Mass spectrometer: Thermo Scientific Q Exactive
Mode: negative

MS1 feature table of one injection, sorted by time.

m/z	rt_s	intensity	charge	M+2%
817.533	258	2.5e5	1	39
90.019	258	2.3e5	-	-
208.985	258	1.6e5	-	-
88.012	258	1.5e5	-	-
868.560	258	1.4e5	1	38
842.542	258	1.1e5	1	-
183.066	259	4.3e5	-	-
73.029	259	4.0e5	-	-
241.030	259	2.8e5	-	-
215.014	259	1.3e5	-	-
241.012	259	1.3e5	-	-
190.970	259	1.2e5	-	-
512.267	259	4.0e5	-	-
405.896	259	5.7e5	-	-
333.110	259	2.2e5	1	40
147.066	259	1.9e5	-	-
243.027	259	1.2e5	-	-
171.056	259	1.1e5	-	-
816.530	260	4.1e5	-	-
886.794	260	1.7e5	-	-
73.029	260	4.6e5	-	-
329.152	260	3.3e5	-	-
243.045	260	2.2e5	-	-
96.969	260	4.2e5	-	-
365.245	260	3.1e5	1	52
888.293	260	2.9e5	-	-
345.087	260	1.8e5	-	-
251.037	260	1.8e5	-	-
904.281	260	1.4e5	2	-
169.069	260	1.3e5	-	-
885.796	260	1.1e5	-	-
197.957	260	1.1e5	-	-
72.943	261	9.1e5	-	-
331.149	261	1.2e5	-	-
119.976	261	1.1e5	-	-
313.099	261	3.5e5	-	-
404.134	261	2.9e5	1	-
98.967	261	1.9e5	-	-
315.096	261	1.4e5	-	-
820.564	261	1.2e5	-	-
409.176	261	6.3e5	1	-
445.143	261	4.1e5	1	-
218.103	261	3.6e5	-	-
126.905	261	3.6e5	-	-
204.043	261	2.7e5	-	-
393.277	261	1.4e5	-	-
173.004	261	4.7e5	-	-
792.528	261	2.1e5	1	30
252.941	261	2.1e5	-	-
115.040	261	1.9e5	-	-
147.032	261	1.7e5	-	-
192.066	261	1.5e5	-	-
103.040	261	1.3e5	-	-
277.122	261	1.2e5	-	-
402.137	262	8.2e5	1	-
406.420	262	7.6e5	1	-
885.293	262	7.0e5	1	79
700.693	262	1.2e5	-	-
166.017	262	1.1e5	-	-
85.999	262	4.6e5	-	-
379.135	262	3.1e5	-	-
118.030	262	1.5e5	-	-
683.706	262	1.1e5	-	-
144.045	262	5.5e5	-	-
119.017	262	3.9e5	-	-
312.908	262	2.4e5	1	51
206.040	262	1.2e5	-	-
198.954	263	3.8e5	-	-
276.977	263	2.9e5	1	-
98.967	263	1.9e5	-	-
146.024	263	5.0e5	1	-
179.038	263	2.7e5	-	-
330.918	263	1.8e5	-	-
853.319	263	1.4e5	-	-
889.291	264	1.3e5	-	-
146.024	264	4.9e5	-	-
923.266	264	1.4e5	-	-
278.974	264	1.2e5	-	-
71.013	264	5.7e5	-	-
73.029	264	4.6e5	-	-
89.024	264	4.3e5	-	-
405.897	265	6.7e5	-	-
976.270	265	3.8e5	-	-
121.040	265	2.6e5	-	-
727.194	265	1.1e5	-	-
144.045	265	4.2e5	-	-
126.905	265	3.6e5	-	-
978.268	266	2.0e5	-	-
975.276	266	1.6e5	-	-
682.707	266	1.4e5	-	-
478.120	266	5.1e5	-	-
974.273	267	2.8e5	-	-
977.273	267	2.1e5	-	-
479.124	267	1.5e5	-	-
89.024	267	4.3e5	-	-
480.116	267	3.3e5	-	-
219.175	268	1.5e5	-	-
73.029	268	4.4e5	-	-
406.426	268	7.1e5	-	-
405.913	269	4.0e5	1	-
85.999	270	6.4e5	-	-
405.897	270	2.9e5	-	-
138.019	270	2.8e5	-	-
401.153	272	4.7e5	1	28
73.029	272	4.5e5	-	-
146.024	272	3.5e5	-	-
535.117	272	1.6e5	-	-
405.897	273	2.8e5	1	-
96.969	275	3.2e5	-	-
531.123	275	5.1e5	-	-
405.904	275	4.8e5	1	-
586.123	275	2.8e5	1	-
115.076	275	2.7e5	-	-
584.126	275	1.9e5	1	-
534.123	275	1.5e5	-	-
406.422	276	3.7e5	1	-
83.025	277	2.0e5	-	-
106.041	277	1.9e5	-	-
406.429	278	3.9e5	-	-
119.017	278	3.2e5	-	-
405.898	278	2.3e5	1	-
532.126	278	1.6e5	-	-
405.915	278	1.4e5	-	-
533.119	280	4.9e5	-	-
588.120	281	1.2e5	1	-
406.423	282	2.6e5	1	-
405.914	282	1.7e5	-	-
332.059	283	2.4e5	-	-
406.428	287	1.8e5	-	-
406.423	290	1.1e5	1	-
405.902	291	1.1e5	1	-
226.004	299	1.1e5	-	-
208.934	302	1.1e5	-	-
224.007	307	2.1e5	-	-
257.068	312	1.2e5	-	-
222.010	313	1.6e5	-	-
116.004	313	2.6e5	-	-
118.001	322	1.8e5	-	-
169.007	333	1.7e5	-	-
148.040	335	2.1e5	-	-
119.976	342	1.2e5	-	-
169.070	390	4.9e5	-	-
206.040	393	4.9e5	-	-
166.051	402	5.0e5	-	-
122.061	402	2.0e5	-	-
138.056	402	3.0e5	1	-
151.059	405	1.6e5	-	-
874.005	417	1.1e5	-	-
221.154	420	2.0e5	-	-
330.156	421	2.2e5	-	-
331.149	422	3.5e5	-	-
294.179	422	5.6e5	1	-
236.105	423	2.8e5	-	-
481.322	427	1.5e5	-	-
83.025	430	2.2e5	-	-
241.030	430	1.7e5	-	-
243.046	430	1.3e5	-	-
265.075	430	1.2e5	-	-
341.671	430	1.1e5	-	-
288.619	431	7.4e5	2	-
295.609	431	7.3e5	-	-
328.161	431	3.8e5	2	-
348.177	431	2.7e5	2	-
286.604	431	2.6e5	2	-
327.154	431	1.3e5	-	-
221.034	431	5.7e5	-	-
296.617	431	3.8e5	-	-
885.548	431	3.4e5	1	23
208.985	431	3.0e5	-	-
189.004	431	2.3e5	-	-
161.009	431	2.1e5	-	-
122.975	431	1.9e5	-	-
218.034	431	1.7e5	-	-
460.216	431	1.6e5	-	-
226.012	431	1.3e5	-	-
602.344	431	8.2e5	1	-
117.019	431	3.8e5	-	-
604.317	431	3.4e5	1	34
528.308	431	3.1e5	1	-
488.247	431	3.0e5	1	-
582.377	431	2.8e5	1	-
341.169	431	2.8e5	-	-
336.159	431	2.4e5	2	-
329.169	431	2.2e5	2	-
526.295	431	1.9e5	-	-
504.309	431	1.9e5	1	-
467.155	431	1.7e5	-	-
462.232	431	1.5e5	-	-
314.081	431	1.4e5	-	-
508.339	431	1.4e5	-	-
327.181	431	1.3e5	-	-
446.200	431	1.1e5	-	-
436.216	431	1.1e5	-	-
242.176	431	1.1e5	-	-
810.528	431	1.1e5	-	-
476.278	432	4.7e5	1	-
544.267	432	3.7e5	-	-
406.167	432	2.7e5	-	-
576.286	432	2.4e5	1	-
433.235	432	1.9e5	-	-
478.294	432	1.9e5	-	-
544.316	432	1.8e5	-	-
626.346	432	1.8e5	1	-
457.236	432	1.7e5	-	-
528.284	432	1.5e5	-	-
552.285	432	1.1e5	-	-
568.267	432	5.0e5	1	-
142.998	432	2.9e5	-	-
296.110	432	2.0e5	-	-
490.263	432	1.5e5	-	-
343.149	432	1.3e5	2	-
297.118	432	1.1e5	-	-
201.055	432	1.1e5	-	-
192.066	432	4.6e5	-	-
643.288	432	2.0e5	-	-
498.262	432	1.5e5	-	-
134.894	432	1.3e5	-	-
224.165	432	1.2e5	-	-
409.235	432	1.1e5	-	-
599.319	433	6.6e5	1	-
410.200	433	3.6e5	1	-
524.298	433	2.6e5	1	-
260.104	433	1.6e5	-	-
545.271	433	1.3e5	-	-
481.236	433	1.1e5	-	-
226.996	433	3.8e5	-	-
228.993	433	1.3e5	-	-
208.934	433	1.2e5	-	-
90.019	434	1.5e5	-	-
595.288	435	1.5e5	-	-
767.999	435	1.1e5	-	-
597.493	436	1.6e5	-	-
624.994	437	1.6e5	-	-
598.492	438	1.5e5	-	-
622.997	438	1.6e5	-	-
245.093	438	1.1e5	-	-
285.126	439	1.1e5	-	-
545.489	439	1.2e5	-	-
621.998	440	1.7e5	-	-
142.918	441	1.1e5	-	-
140.922	441	1.1e5	-	-
530.278	443	1.4e5	1	-
100.004	443	1.3e5	-	-
70.926	443	1.1e5	-	-
661.275	443	1.5e5	1	-
231.077	444	2.1e5	-	-
162.839	445	7.4e5	-	-
160.842	445	7.3e5	-	-
164.836	446	2.0e5	-	-
178.051	446	1.6e5	-	-
677.664	449	1.8e5	-	-
697.329	449	3.2e5	-	-
835.341	450	1.8e5	-	-
661.327	450	1.4e5	-	-
281.036	450	6.5e5	-	-
659.996	450	2.0e5	-	-
872.673	450	1.6e5	-	-
569.993	450	1.5e5	-	-
764.671	450	1.3e5	-	-
158.082	450	1.1e5	-	-
172.098	451	2.1e5	-	-
676.332	451	1.8e5	-	-
142.919	451	1.1e5	-	-
70.927	451	1.1e5	-	-
425.656	452	2.7e5	-	-
280.042	452	2.2e5	-	-
607.658	452	1.2e5	-	-
243.062	452	3.3e5	-	-
622.663	453	1.2e5	-	-
498.262	453	2.6e5	1	35
479.325	453	1.8e5	-	-
516.990	453	3.5e5	-	-
480.656	453	3.2e5	-	-
783.004	453	2.5e5	-	-
326.110	453	2.4e5	-	-
657.999	453	1.8e5	-	-
801.338	453	1.4e5	-	-
606.993	453	1.4e5	-	-
835.008	453	1.4e5	-	-
570.992	454	1.9e5	-	-
483.984	454	1.1e5	-	-
657.333	454	1.4e5	-	-
143.028	454	1.1e5	-	-
624.660	454	1.1e5	-	-
463.987	454	7.7e5	-	-
464.301	454	4.3e5	1	-
623.995	454	2.2e5	-	-
518.987	454	1.8e5	-	-
694.998	454	1.6e5	-	-
875.336	454	1.4e5	-	-
625.992	454	1.3e5	-	-
392.983	454	1.1e5	-	-
437.485	455	5.5e5	-	-
551.993	455	4.5e5	-	-
500.278	455	2.9e5	-	-
587.994	455	2.2e5	-	-
599.491	455	1.1e5	-	-
804.000	456	1.2e5	-	-
300.984	456	2.9e5	-	-
839.003	457	2.4e5	-	-
493.484	457	1.5e5	-	-
768.000	457	1.2e5	-	-
410.984	457	6.0e5	-	-
513.995	457	3.0e5	-	-
697.994	457	2.3e5	-	-
766.002	457	1.8e5	-	-
606.327	458	1.8e5	-	-
478.659	458	1.1e5	-	-
800.006	458	1.1e5	-	-
434.490	458	3.6e5	-	-
589.325	458	1.4e5	-	-
802.670	458	1.6e5	-	-
784.002	458	1.2e5	-	-
137.986	459	1.2e5	-	-
496.327	459	2.2e5	-	-
596.495	459	1.8e5	-	-
678.995	459	1.5e5	-	-
675.001	459	1.1e5	-	-
693.335	459	4.5e5	-	-
409.320	459	2.5e5	-	-
695.997	460	5.7e5	-	-
517.323	460	4.3e5	-	-
433.491	460	1.7e5	-	-
142.917	460	1.3e5	-	-
942.013	460	1.1e5	1	-
385.481	460	3.6e5	-	-
836.673	460	3.1e5	-	-
605.661	460	1.5e5	-	-
70.926	460	1.2e5	-	-
694.000	460	6.0e5	-	-
518.654	460	2.3e5	-	-
731.332	460	1.8e5	-	-
352.988	461	4.1e5	-	-
71.013	461	2.0e5	-	-
731.998	461	1.9e5	-	-
482.653	461	2.2e5	-	-
695.665	461	1.3e5	-	-
413.980	462	1.8e5	-	-
258.055	462	2.6e5	-	-
514.993	462	2.4e5	-	-
358.980	463	7.6e5	-	-
142.917	463	1.5e5	-	-
588.659	463	1.4e5	-	-
303.069	463	7.9e5	-	-
355.484	463	1.1e5	-	-
224.067	463	1.1e5	-	-
359.978	463	2.2e5	-	-
553.990	464	2.9e5	-	-
492.486	464	2.8e5	-	-
443.324	464	1.9e5	-	-
360.977	464	1.4e5	-	-
641.663	464	2.5e5	-	-
872.008	464	1.5e5	-	-
643.660	464	1.4e5	-	-
278.476	464	1.3e5	-	-
732.663	464	1.2e5	-	-
249.977	464	1.2e5	-	-
836.007	464	4.6e5	-	-
658.665	464	2.1e5	-	-
785.667	464	2.0e5	-	-
408.654	464	1.9e5	-	-
642.994	464	1.7e5	-	-
800.672	464	1.7e5	-	-
499.989	464	1.2e5	-	-
498.324	465	7.5e5	-	-
436.487	465	6.2e5	-	-
553.324	465	3.6e5	-	-
305.067	465	2.8e5	-	-
640.331	465	2.0e5	-	-
730.667	465	1.8e5	-	-
871.342	465	1.3e5	-	-
304.978	465	2.4e5	-	-
874.005	465	1.6e5	-	-
438.484	465	3.7e5	-	-
466.983	465	3.5e5	-	-
542.493	465	2.1e5	-	-
544.490	465	1.8e5	-	-
70.964	465	1.4e5	-	-
333.477	466	1.8e5	-	-
392.318	466	1.3e5	-	-
642.329	466	2.3e5	-	-
534.324	466	1.1e5	-	-
519.986	466	2.3e5	1	-
146.028	466	1.9e5	-	-
178.949	466	1.8e5	-	-
541.494	466	1.5e5	-	-
411.317	466	1.4e5	-	-
356.482	466	1.1e5	-	-
786.998	467	1.5e5	-	-
586.662	467	1.5e5	-	-
141.029	467	1.4e5	-	-
143.027	467	1.4e5	-	-
499.323	467	1.1e5	-	-
766.669	467	2.2e5	-	-
461.657	467	1.9e5	-	-
698.660	467	1.5e5	-	-
728.669	467	1.2e5	-	-
696.996	467	1.1e5	-	-
659.330	468	2.0e5	-	-
307.973	468	1.8e5	-	-
